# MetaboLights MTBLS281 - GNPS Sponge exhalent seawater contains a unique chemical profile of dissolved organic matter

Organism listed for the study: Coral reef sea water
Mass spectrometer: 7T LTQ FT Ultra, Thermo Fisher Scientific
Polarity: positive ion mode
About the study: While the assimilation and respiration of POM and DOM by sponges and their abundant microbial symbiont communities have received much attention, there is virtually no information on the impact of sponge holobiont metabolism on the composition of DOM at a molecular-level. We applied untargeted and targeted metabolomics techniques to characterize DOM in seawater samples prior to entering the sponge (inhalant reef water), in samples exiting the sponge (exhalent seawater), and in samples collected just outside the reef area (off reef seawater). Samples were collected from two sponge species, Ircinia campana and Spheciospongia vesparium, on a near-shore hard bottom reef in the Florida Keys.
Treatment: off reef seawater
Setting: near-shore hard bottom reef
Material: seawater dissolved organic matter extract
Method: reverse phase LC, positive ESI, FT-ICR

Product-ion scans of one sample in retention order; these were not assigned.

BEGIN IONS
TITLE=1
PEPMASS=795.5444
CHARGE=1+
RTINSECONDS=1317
347.076 18
467.091 18
564.392 21
622.556 16
668.261 48
671.219 19
679.294 18
716.507 25
734.316 15
738.574 18
741.764 17
752.308 34
761.141 28
778.374 100
END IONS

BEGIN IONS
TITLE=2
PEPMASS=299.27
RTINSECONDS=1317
98.942 26
224.099 6
225.139 9
239.184 9
243.224 12
253.257 7
254.183 6
255.165 7
256.150 6
263.265 10
267.072 7
271.194 54
281.093 100
282.108 19
END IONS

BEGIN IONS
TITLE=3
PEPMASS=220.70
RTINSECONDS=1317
106.892 11
161.096 22
164.018 11
174.119 11
174.976 23
176.185 11
177.048 20
177.907 26
179.149 33
192.006 20
193.062 22
202.105 80
202.980 100
204.110 28
END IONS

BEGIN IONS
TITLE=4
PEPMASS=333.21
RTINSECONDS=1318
205.102 5
245.080 4
255.180 7
261.023 5
269.133 5
270.914 4
273.094 9
275.200 4
287.153 17
289.105 5
290.996 4
297.282 21
315.225 100
316.045 5
END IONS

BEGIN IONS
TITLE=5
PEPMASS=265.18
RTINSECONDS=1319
163.172 1
167.151 3
177.141 2
181.114 9
182.016 100
195.039 1
205.069 2
209.247 2
219.101 3
223.026 3
229.041 1
233.157 2
247.108 27
248.002 6
END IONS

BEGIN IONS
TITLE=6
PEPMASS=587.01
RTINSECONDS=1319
417.250 7
459.204 19
460.097 12
497.249 10
513.576 8
523.039 8
527.220 8
541.003 9
543.310 13
550.133 11
551.328 18
568.073 34
569.088 100
570.171 11
END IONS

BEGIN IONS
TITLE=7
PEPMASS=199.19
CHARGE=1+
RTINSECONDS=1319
81.996 18
82.946 18
96.057 14
97.043 18
97.945 31
111.014 15
120.999 16
143.014 41
152.980 37
157.005 75
171.072 38
181.056 100
181.990 21
184.215 21
END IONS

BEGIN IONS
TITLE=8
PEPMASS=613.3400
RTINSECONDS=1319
356.120 5
357.337 7
467.492 5
485.153 57
486.450 6
515.555 6
527.393 5
534.631 6
567.342 7
569.266 5
570.492 5
577.406 15
595.156 100
596.206 13
END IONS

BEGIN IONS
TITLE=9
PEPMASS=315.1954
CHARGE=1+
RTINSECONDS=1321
187.056 100
199.207 3
212.243 3
227.141 8
229.216 3
241.193 5
251.237 3
255.201 6
259.240 2
269.089 19
273.155 4
279.108 6
287.147 4
297.041 47
END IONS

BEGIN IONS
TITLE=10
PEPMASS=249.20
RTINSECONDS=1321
99.939 6
130.076 100
156.084 31
160.962 5
189.115 10
189.979 4
193.148 4
203.119 8
206.002 5
207.165 7
217.231 4
221.130 9
231.053 65
232.135 9
END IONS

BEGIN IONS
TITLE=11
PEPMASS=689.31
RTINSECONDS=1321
508.251 11
525.034 12
542.875 19
561.143 80
562.389 31
585.229 13
613.181 19
628.123 14
629.998 9
643.291 26
647.160 10
652.925 26
670.643 70
671.300 100
END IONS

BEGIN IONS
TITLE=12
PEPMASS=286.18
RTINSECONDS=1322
184.009 100
185.082 8
202.172 4
226.167 5
227.257 6
228.162 3
240.081 3
244.153 4
245.005 4
250.205 4
254.149 31
258.232 4
268.087 41
269.153 5
END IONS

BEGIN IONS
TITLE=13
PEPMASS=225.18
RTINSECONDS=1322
123.065 7
141.103 6
149.020 6
151.055 11
155.001 5
164.999 12
169.198 6
179.126 13
183.149 19
183.982 8
189.135 12
197.220 18
207.110 100
207.961 17
END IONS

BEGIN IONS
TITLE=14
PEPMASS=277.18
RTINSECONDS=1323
170.869 6
217.050 12
219.066 6
220.984 23
231.039 24
232.234 8
233.200 12
235.076 26
235.854 6
241.014 14
245.243 7
247.096 6
249.186 8
259.097 100
END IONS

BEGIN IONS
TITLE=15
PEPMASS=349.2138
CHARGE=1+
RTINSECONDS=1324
150.963 2
211.172 1
267.056 1
277.153 9
288.981 1
295.262 21
303.162 5
313.138 11
321.036 2
330.194 3
331.061 100
332.035 3
END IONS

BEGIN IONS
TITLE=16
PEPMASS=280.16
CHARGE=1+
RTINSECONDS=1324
148.920 26
150.017 29
166.968 100
167.908 83
181.086 4
220.071 5
221.052 5
234.218 6
236.132 4
245.161 9
261.217 3
262.131 41
263.125 28
280.160 16
END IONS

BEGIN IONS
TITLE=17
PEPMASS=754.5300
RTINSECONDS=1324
347.105 12
452.511 10
571.395 23
591.203 16
626.053 19
667.331 27
686.050 11
695.390 100
696.925 12
709.116 14
710.390 20
727.351 21
736.087 90
739.299 9
END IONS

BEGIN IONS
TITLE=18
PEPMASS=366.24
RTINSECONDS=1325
279.105 6
285.126 8
306.252 12
310.071 8
320.179 20
321.256 8
322.096 10
323.103 8
330.155 13
330.997 17
347.262 9
348.117 90
349.080 100
351.238 6
END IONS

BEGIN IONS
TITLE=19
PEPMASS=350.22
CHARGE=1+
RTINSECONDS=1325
219.110 4
225.167 3
269.128 4
278.279 3
287.034 3
296.142 21
304.248 6
305.176 6
306.210 5
314.007 9
318.284 5
322.189 3
332.119 100
333.127 10
END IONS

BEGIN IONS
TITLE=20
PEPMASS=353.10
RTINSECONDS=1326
189.241 10
207.063 22
225.158 9
289.203 9
293.093 13
299.328 8
307.281 13
309.367 6
311.220 10
317.142 20
321.131 12
334.178 27
335.099 100
336.012 11
END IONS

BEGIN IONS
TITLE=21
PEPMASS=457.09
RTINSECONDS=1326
275.242 7
283.149 9
293.183 11
311.272 17
329.186 18
330.102 6
369.190 6
393.280 7
411.125 26
413.189 7
420.460 10
421.095 39
438.184 29
439.131 100
END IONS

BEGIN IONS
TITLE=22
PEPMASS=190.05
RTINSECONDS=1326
118.922 9
134.074 9
143.994 5
146.012 5
147.027 17
147.992 19
148.886 100
160.980 13
162.108 26
169.166 4
171.057 5
172.085 33
173.032 5
175.012 17
END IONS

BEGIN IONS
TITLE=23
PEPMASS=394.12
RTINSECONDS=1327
266.144 7
334.246 9
336.157 5
341.325 5
347.146 6
348.109 8
349.232 10
350.073 7
351.371 9
358.206 7
366.230 9
375.101 31
376.048 100
377.118 10
END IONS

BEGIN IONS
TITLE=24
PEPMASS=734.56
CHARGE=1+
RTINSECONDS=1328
561.212 43
579.319 61
605.544 33
607.169 50
608.409 41
639.632 62
652.138 32
662.656 36
690.487 100
698.410 75
699.066 72
715.927 39
716.508 69
719.975 73
END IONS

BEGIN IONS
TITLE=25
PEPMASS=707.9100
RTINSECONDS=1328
474.110 29
488.275 29
579.421 58
580.240 32
609.225 24
620.240 37
625.026 20
626.066 30
645.650 25
671.267 24
672.462 64
689.351 100
690.406 80
698.332 24
END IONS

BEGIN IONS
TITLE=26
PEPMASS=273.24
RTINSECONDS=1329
113.989 7
171.162 8
173.041 12
198.959 8
203.150 10
213.057 18
214.090 10
227.110 17
228.135 6
231.030 11
237.275 10
245.118 13
255.111 100
255.923 25
END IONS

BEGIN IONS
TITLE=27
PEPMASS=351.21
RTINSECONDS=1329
249.084 3
259.152 4
287.153 3
291.334 8
293.318 4
295.311 18
297.064 6
305.193 12
307.039 7
315.119 21
332.145 8
333.085 100
334.186 4
337.113 3
END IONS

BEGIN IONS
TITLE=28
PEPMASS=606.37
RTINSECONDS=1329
392.302 19
478.202 7
488.404 40
489.245 16
492.398 7
506.372 100
507.285 31
541.761 10
545.501 12
546.261 11
570.618 23
588.147 43
589.277 16
598.075 6
END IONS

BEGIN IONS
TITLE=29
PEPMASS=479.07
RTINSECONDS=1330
305.291 9
339.337 7
351.102 100
352.079 12
397.771 7
415.327 12
418.791 8
433.050 19
434.284 11
435.240 19
442.973 23
460.214 52
461.142 88
462.038 8
END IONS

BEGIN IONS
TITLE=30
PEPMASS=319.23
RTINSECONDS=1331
149.156 4
189.115 6
231.057 5
245.047 5
255.246 11
259.110 8
260.107 5
260.932 4
273.212 12
283.307 10
291.260 8
301.072 100
302.271 8
319.233 16
END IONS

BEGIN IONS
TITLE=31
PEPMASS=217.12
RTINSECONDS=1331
95.067 4
119.032 6
155.921 7
156.951 11
157.974 6
158.992 7
160.935 6
171.062 100
173.004 18
174.999 14
175.944 6
189.058 72
199.108 25
202.118 73
END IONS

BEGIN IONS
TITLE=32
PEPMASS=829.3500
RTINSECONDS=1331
367.295 43
453.127 44
467.149 31
471.390 26
553.363 100
557.236 52
639.300 98
643.318 73
701.519 52
725.313 47
728.987 49
749.541 17
793.256 21
811.278 61
END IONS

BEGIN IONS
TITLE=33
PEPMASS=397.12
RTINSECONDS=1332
251.048 10
269.145 9
313.102 7
333.188 11
336.322 5
337.181 17
351.116 15
353.126 5
361.152 24
369.137 7
370.120 6
378.248 30
379.120 100
380.371 7
END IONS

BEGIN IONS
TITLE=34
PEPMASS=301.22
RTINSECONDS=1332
173.139 11
189.124 6
227.182 9
237.201 10
241.199 14
243.094 8
255.167 42
257.025 6
265.161 13
269.149 7
273.237 12
283.172 100
284.067 12
286.085 6
END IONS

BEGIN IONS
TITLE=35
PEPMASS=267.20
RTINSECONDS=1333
183.166 4
193.109 6
197.034 4
205.182 6
207.086 12
211.123 12
221.237 10
223.206 5
225.243 9
231.068 7
235.210 8
239.136 6
249.099 100
250.126 12
END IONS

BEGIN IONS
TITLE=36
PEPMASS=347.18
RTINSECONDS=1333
214.115 4
235.145 4
259.021 4
287.218 9
289.149 4
291.155 12
301.174 12
303.147 4
304.061 4
311.186 14
319.139 10
328.226 16
329.077 100
330.072 8
END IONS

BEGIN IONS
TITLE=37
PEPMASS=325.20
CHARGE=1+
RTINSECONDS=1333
212.079 2
237.038 16
251.265 3
263.176 2
265.133 4
268.057 39
269.113 100
279.342 3
280.194 3
289.111 6
293.029 67
296.905 3
307.117 42
308.135 6
END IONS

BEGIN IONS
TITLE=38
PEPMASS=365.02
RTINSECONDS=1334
137.091 3
219.045 4
237.108 8
238.035 100
275.161 2
305.120 2
319.165 5
320.248 2
321.138 2
329.027 3
345.785 3
346.294 12
347.125 21
348.153 2
END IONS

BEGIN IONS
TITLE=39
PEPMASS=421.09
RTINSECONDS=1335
241.144 6
274.202 6
292.284 10
293.193 16
345.118 7
347.329 7
364.941 18
374.221 6
375.287 16
376.297 7
377.308 10
385.144 25
402.177 60
403.125 100
END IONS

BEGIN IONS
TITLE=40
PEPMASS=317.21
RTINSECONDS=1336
163.010 4
175.038 11
201.182 5
203.224 6
243.192 4
253.171 9
257.146 9
259.072 6
271.195 35
273.311 7
281.308 6
285.209 4
289.162 8
299.162 100
END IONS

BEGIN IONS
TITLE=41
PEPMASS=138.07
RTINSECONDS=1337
67.967 2
81.958 3
94.927 6
95.920 100
97.041 78
110.039 90
111.107 5
120.054 39
121.151 5
122.999 8
END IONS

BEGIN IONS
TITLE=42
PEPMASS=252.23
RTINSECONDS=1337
94.967 3
121.158 3
133.069 3
137.039 7
151.134 5
154.140 3
161.005 5
193.059 3
196.225 3
210.119 2
217.092 66
224.169 4
234.048 20
235.148 100
END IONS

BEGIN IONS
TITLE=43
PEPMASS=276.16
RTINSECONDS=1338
146.100 15
160.041 10
188.177 7
202.127 64
203.109 3
216.199 6
220.091 56
230.090 5
234.106 3
247.895 4
258.093 25
258.968 6
261.164 9
276.161 100
END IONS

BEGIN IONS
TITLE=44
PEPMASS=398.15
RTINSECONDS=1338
335.064 13
336.088 13
337.286 9
338.202 14
342.133 11
351.771 20
352.429 11
353.203 14
354.081 14
362.054 10
370.124 12
379.276 15
380.245 100
381.228 10
END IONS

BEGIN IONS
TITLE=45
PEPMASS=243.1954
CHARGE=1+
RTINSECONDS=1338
170.965 3
187.124 5
197.158 9
197.820 5
199.010 4
199.897 5
201.038 15
202.059 5
207.169 13
211.175 4
215.047 14
225.113 100
226.085 11
227.997 6
END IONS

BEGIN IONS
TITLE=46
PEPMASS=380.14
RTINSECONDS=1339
233.133 7
251.942 16
254.049 5
266.332 9
291.220 6
319.889 10
334.045 14
335.191 15
336.186 6
344.154 8
351.724 5
361.172 6
362.107 100
362.917 8
END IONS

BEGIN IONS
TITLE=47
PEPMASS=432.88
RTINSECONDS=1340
208.855 13
210.975 24
318.918 12
320.844 100
322.823 84
369.132 20
373.162 8
386.380 8
387.196 14
389.227 17
397.279 16
414.159 61
415.069 95
416.062 14
END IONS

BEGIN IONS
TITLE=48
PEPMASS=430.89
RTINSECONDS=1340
204.222 4
208.951 24
210.808 12
318.816 35
320.864 100
358.380 6
368.315 4
385.182 6
387.341 5
394.363 6
395.256 6
402.222 4
412.030 34
413.113 50
END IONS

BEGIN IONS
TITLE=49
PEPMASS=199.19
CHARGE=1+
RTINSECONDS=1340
84.053 14
95.997 10
97.047 12
98.042 23
111.042 20
127.907 13
138.912 13
143.094 23
153.069 23
157.091 24
163.099 35
171.073 14
181.060 100
182.017 19
END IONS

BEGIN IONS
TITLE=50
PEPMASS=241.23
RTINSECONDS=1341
150.905 4
181.111 4
182.110 4
185.093 8
194.991 16
196.156 7
197.170 11
199.149 15
205.150 22
213.069 16
214.130 6
223.105 100
224.119 11
225.955 6
END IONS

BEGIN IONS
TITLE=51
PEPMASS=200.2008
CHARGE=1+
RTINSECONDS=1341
70.982 10
73.915 15
87.943 100
88.944 56
101.957 69
102.984 41
116.004 27
117.031 22
130.008 16
131.011 16
145.153 16
159.114 15
183.044 11
200.199 37
END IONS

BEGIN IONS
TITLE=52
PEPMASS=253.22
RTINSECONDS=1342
123.033 4
151.043 13
155.101 4
162.015 3
183.070 4
193.072 6
197.072 17
207.158 4
211.099 4
217.131 21
218.098 32
225.081 7
235.052 100
236.141 48
END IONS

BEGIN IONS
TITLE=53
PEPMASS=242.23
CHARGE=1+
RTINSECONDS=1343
140.010 5
172.045 16
182.068 5
185.978 7
196.023 10
198.158 13
200.099 37
206.238 12
210.136 14
213.806 12
224.143 100
225.139 13
227.129 15
233.006 5
END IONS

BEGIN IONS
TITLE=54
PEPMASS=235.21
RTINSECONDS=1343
133.004 5
136.941 6
147.080 4
161.053 13
163.086 6
175.086 8
179.030 28
189.083 10
190.185 4
191.075 6
193.024 9
207.065 7
217.154 100
218.091 7
END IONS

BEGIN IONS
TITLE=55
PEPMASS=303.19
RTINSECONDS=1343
185.117 7
187.019 10
189.138 4
197.025 9
225.113 4
229.066 16
243.103 9
257.066 15
259.089 7
261.224 8
267.134 16
275.090 8
285.085 100
286.149 10
END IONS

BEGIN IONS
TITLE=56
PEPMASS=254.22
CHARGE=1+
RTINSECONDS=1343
87.897 6
184.092 6
194.162 12
197.119 6
197.925 8
208.231 14
210.013 6
218.145 13
219.086 16
222.136 9
236.148 100
237.098 20
239.243 7
245.035 9
END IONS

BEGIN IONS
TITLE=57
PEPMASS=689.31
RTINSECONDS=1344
345.022 10
524.957 19
538.336 15
561.212 100
562.575 14
571.960 12
603.486 19
627.147 23
644.281 11
645.173 25
670.204 39
671.048 75
671.548 37
672.372 15
END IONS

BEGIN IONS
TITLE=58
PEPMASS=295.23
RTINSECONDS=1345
149.081 38
221.261 7
235.169 4
237.197 4
239.147 9
241.198 4
249.151 19
250.147 6
251.261 6
259.150 22
263.139 4
267.239 5
277.149 100
278.080 15
END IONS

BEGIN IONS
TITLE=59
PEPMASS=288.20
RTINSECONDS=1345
105.969 4
127.991 6
176.022 5
177.025 17
217.160 15
228.114 5
229.135 4
230.131 3
246.244 6
247.173 100
256.288 3
259.879 5
270.081 35
270.959 8
END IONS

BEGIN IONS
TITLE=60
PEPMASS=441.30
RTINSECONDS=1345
287.314 5
295.059 8
313.214 9
378.880 5
380.252 6
381.229 12
387.249 6
395.182 15
397.129 5
405.235 7
409.055 6
422.351 9
423.158 100
424.191 15
END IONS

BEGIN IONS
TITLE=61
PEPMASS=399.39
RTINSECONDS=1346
161.150 6
200.156 100
271.030 5
310.327 7
311.025 5
321.252 6
338.166 6
339.183 10
353.254 12
363.125 23
364.116 6
371.103 7
381.131 87
382.181 22
END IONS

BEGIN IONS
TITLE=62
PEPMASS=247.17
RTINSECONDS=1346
104.853 9
120.960 23
123.999 6
149.078 13
162.985 9
177.049 100
187.159 11
191.101 14
201.073 12
202.143 8
205.029 16
218.972 10
229.071 91
230.089 9
END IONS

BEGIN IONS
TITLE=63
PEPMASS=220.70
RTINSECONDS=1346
161.076 19
162.069 13
163.068 13
175.120 23
176.188 16
177.225 27
178.028 40
179.075 40
192.063 29
193.170 23
202.166 100
203.016 76
204.050 20
205.129 9
END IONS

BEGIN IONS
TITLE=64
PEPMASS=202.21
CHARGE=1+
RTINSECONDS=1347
72.069 23
87.930 100
88.986 98
89.913 68
102.046 75
103.023 88
103.984 67
116.965 48
118.097 27
132.062 18
141.920 34
160.003 27
170.055 20
184.033 80
END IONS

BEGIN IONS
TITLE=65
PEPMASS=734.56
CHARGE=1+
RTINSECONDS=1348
399.170 36
498.412 43
520.438 28
606.052 24
606.873 43
611.555 27
625.133 27
675.498 25
676.892 68
680.394 35
681.300 35
699.090 70
711.487 43
715.978 100
END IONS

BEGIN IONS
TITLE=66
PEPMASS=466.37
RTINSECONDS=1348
198.015 12
266.977 27
337.119 8
360.087 10
386.091 8
405.253 8
413.309 7
420.036 8
422.371 17
424.248 7
430.085 10
431.117 25
448.185 100
449.055 48
END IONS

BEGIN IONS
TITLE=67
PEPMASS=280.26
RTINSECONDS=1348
149.126 5
156.012 4
165.036 6
170.094 5
179.067 5
189.158 4
198.059 5
219.968 5
236.169 4
245.162 47
252.169 5
262.143 29
263.147 100
265.202 4
END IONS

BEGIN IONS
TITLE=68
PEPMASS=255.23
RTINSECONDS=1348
95.046 3
148.912 4
181.151 3
185.090 5
199.068 7
209.128 7
213.185 12
219.190 13
223.048 6
225.055 5
227.128 5
237.147 100
238.152 5
240.065 5
END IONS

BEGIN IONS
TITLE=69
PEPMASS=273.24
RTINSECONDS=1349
89.960 21
189.155 17
213.257 8
214.101 14
216.084 6
217.078 13
219.205 7
227.200 6
230.189 10
231.106 24
237.177 12
245.121 15
255.107 100
256.082 11
END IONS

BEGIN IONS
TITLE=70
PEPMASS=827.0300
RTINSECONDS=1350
449.392 24
460.177 26
507.338 19
519.059 19
534.373 23
572.050 28
699.075 31
700.560 37
707.464 29
710.339 50
751.689 52
781.599 19
808.527 100
809.254 29
END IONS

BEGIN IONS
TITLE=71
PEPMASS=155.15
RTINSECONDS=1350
56.897 1
66.996 2
72.946 100
74.001 1
84.011 2
92.999 3
95.954 1
96.934 2
109.108 6
112.915 5
126.945 11
137.007 20
138.069 7
152.880 2
END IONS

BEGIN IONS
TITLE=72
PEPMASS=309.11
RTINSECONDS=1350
193.091 4
225.147 5
249.165 9
251.095 4
253.203 10
262.105 4
263.083 9
272.266 4
273.167 10
277.224 4
281.258 4
290.211 16
291.143 100
292.069 3
END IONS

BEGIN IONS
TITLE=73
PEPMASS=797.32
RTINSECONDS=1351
281.095 13
367.138 19
453.293 52
539.211 55
593.250 6
625.325 54
669.271 29
711.341 100
715.175 6
717.741 5
724.768 6
761.208 6
778.904 7
779.461 18
END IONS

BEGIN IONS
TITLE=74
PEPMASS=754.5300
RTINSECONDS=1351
345.311 4
544.955 6
571.330 20
626.380 4
627.395 14
628.352 5
674.500 6
695.288 100
708.027 8
710.360 15
711.417 6
719.071 3
722.148 4
736.188 39
END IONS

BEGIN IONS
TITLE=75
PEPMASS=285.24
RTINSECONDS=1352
147.049 4
197.216 7
223.202 7
225.267 10
225.963 6
227.142 4
239.201 9
241.167 6
243.201 4
249.183 8
253.145 4
257.008 11
267.066 100
268.128 11
END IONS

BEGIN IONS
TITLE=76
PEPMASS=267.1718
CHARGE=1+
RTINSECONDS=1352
98.914 8
110.910 6
198.147 6
208.168 6
209.215 8
212.074 30
222.080 18
223.022 8
225.103 8
233.051 9
240.151 15
250.061 100
251.071 13
259.076 6
END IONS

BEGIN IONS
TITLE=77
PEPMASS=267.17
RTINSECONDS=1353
154.895 29
174.963 4
179.074 6
197.103 4
207.088 6
209.874 3
210.985 100
221.093 10
225.117 3
231.112 14
235.038 7
239.059 5
249.035 68
250.132 5
END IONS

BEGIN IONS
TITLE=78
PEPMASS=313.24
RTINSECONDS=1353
113.995 7
130.990 8
185.216 6
194.828 6
215.148 7
253.129 10
255.159 7
265.328 7
267.082 15
277.062 12
281.196 10
285.193 14
295.150 100
296.144 6
END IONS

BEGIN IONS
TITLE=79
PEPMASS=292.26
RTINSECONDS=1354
204.105 4
219.136 100
232.247 3
233.018 5
236.261 4
246.197 10
247.086 3
248.308 8
250.105 11
251.138 4
264.096 4
264.982 3
274.161 53
275.027 14
END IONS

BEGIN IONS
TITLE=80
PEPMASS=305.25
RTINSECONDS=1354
149.124 4
163.122 10
199.219 8
227.179 8
231.109 8
245.041 8
259.099 11
260.104 4
261.172 5
263.134 6
269.156 14
277.201 7
287.090 100
288.051 14
END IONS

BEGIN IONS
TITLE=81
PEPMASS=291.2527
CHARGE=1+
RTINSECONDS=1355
150.935 17
189.145 6
203.138 5
213.114 5
217.169 6
231.197 10
235.115 6
245.214 17
246.044 5
247.213 11
249.193 18
255.237 11
273.203 100
274.158 12
END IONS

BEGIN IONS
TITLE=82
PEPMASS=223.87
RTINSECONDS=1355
162.982 36
164.041 13
164.945 50
167.171 10
177.077 37
178.090 25
179.167 14
180.969 28
182.934 48
187.062 10
194.961 16
196.027 15
204.995 100
206.030 86
END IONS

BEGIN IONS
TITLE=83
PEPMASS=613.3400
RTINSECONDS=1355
357.315 19
370.127 19
405.787 19
485.302 91
486.305 38
495.394 21
552.181 40
569.241 19
570.116 21
577.360 27
594.731 57
595.248 100
596.099 20
604.154 32
END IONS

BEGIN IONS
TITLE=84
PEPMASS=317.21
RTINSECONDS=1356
189.111 5
205.094 7
213.166 4
215.147 9
227.079 4
229.022 4
243.096 8
253.213 8
257.084 13
271.198 29
281.080 11
289.196 16
299.122 100
300.161 7
END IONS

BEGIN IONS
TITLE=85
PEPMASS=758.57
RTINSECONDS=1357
326.163 19
504.295 30
545.094 33
594.937 35
617.394 27
630.095 44
677.151 21
697.149 23
714.836 28
722.066 49
726.948 37
731.735 21
740.323 100
741.318 45
END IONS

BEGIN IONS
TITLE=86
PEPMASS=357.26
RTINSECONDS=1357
270.117 6
287.159 6
293.165 6
297.157 8
311.223 16
312.100 8
313.052 7
314.225 7
321.119 16
324.944 6
338.091 5
339.065 100
340.232 23
357.255 56
END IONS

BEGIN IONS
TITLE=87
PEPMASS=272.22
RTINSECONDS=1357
89.910 100
171.176 16
212.025 26
213.074 14
216.245 11
226.110 15
228.048 12
230.149 24
231.182 14
237.185 9
240.047 12
244.103 13
254.084 86
255.194 20
END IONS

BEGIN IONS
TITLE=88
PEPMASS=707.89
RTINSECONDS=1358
313.009 18
438.079 15
445.282 19
489.298 24
579.409 33
624.239 17
633.270 17
644.996 18
663.155 16
664.332 53
671.135 63
672.283 26
689.321 76
690.263 100
END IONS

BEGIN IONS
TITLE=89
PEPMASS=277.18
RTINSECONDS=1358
161.070 5
164.918 15
203.123 7
217.239 11
221.013 100
231.122 15
233.160 9
235.150 21
241.026 10
245.171 8
247.046 4
249.160 12
258.280 6
259.155 71
END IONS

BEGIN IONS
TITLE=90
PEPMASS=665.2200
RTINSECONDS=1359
315.248 9
431.230 10
440.496 22
537.170 19
604.507 9
616.839 9
625.545 12
629.256 10
633.222 15
633.745 10
646.136 19
646.655 42
647.343 100
648.200 20
END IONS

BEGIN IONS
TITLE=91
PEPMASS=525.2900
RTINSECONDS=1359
397.161 11
398.204 8
427.041 10
461.161 8
470.797 9
478.908 11
480.310 8
481.311 21
489.063 27
493.149 12
497.271 8
506.323 7
507.148 100
508.059 11
END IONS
